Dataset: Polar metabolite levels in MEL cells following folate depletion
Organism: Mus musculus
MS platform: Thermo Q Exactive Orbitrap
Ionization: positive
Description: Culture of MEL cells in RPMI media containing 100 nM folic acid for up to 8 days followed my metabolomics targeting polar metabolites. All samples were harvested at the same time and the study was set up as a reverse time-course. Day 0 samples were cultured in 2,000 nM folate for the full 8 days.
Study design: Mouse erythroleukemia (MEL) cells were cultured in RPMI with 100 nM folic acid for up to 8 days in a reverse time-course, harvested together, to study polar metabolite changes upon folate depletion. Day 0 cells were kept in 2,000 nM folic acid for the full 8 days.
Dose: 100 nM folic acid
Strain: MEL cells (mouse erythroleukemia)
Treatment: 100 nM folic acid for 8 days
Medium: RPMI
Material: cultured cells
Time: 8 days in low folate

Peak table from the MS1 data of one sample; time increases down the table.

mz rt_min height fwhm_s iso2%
290.269 7.72 8.1e4 67 -
162.998 7.72 7.9e4 11 -
302.232 7.72 7.8e4 7 -
260.197 7.72 7.6e4 11 -
103.956 7.72 7.6e4 48 -
117.077 7.72 6.8e4 9 -
440.053 7.72 6.4e4 7 -
117.139 7.72 6.2e4 18 -
373.124 7.72 6.2e4 7 -
279.093 7.72 6.1e4 7 -
403.171 7.72 5.9e4 9 -
301.285 7.72 5.8e4 7 -
268.085 7.73 2.2e5 17 -
122.088 7.75 3.8e5 18 -
199.071 7.75 2.5e5 16 -
939.779 7.75 1.8e5 14 -
239.148 7.75 1.5e5 76 -
250.051 7.75 1.4e5 15 -
364.117 7.75 1.3e5 11 -
647.458 7.75 1.2e5 67 -
444.308 7.75 1.0e5 46 -
116.053 7.75 1.0e5 62 -
316.284 7.75 9.6e4 55 -
308.134 7.75 8.6e4 23 -
122.065 7.75 8.3e4 11 -
310.176 7.75 6.5e4 7 -
358.295 7.75 6.5e4 21 -
146.980 7.79 5.3e5 134 -
194.118 7.79 4.3e5 217 -
708.512 7.79 1.8e5 62 -
144.066 7.79 1.7e5 21 -
189.087 7.79 1.3e5 21 -
128.070 7.79 1.2e5 11 -
417.040 7.79 1.2e5 56 -
257.153 7.79 1.2e5 8 -
261.144 7.79 9.7e4 22 -
133.133 7.79 9.3e4 9 -
313.175 7.79 8.9e4 24 -
96.081 7.79 8.4e4 44 -
367.150 7.79 8.2e4 18 -
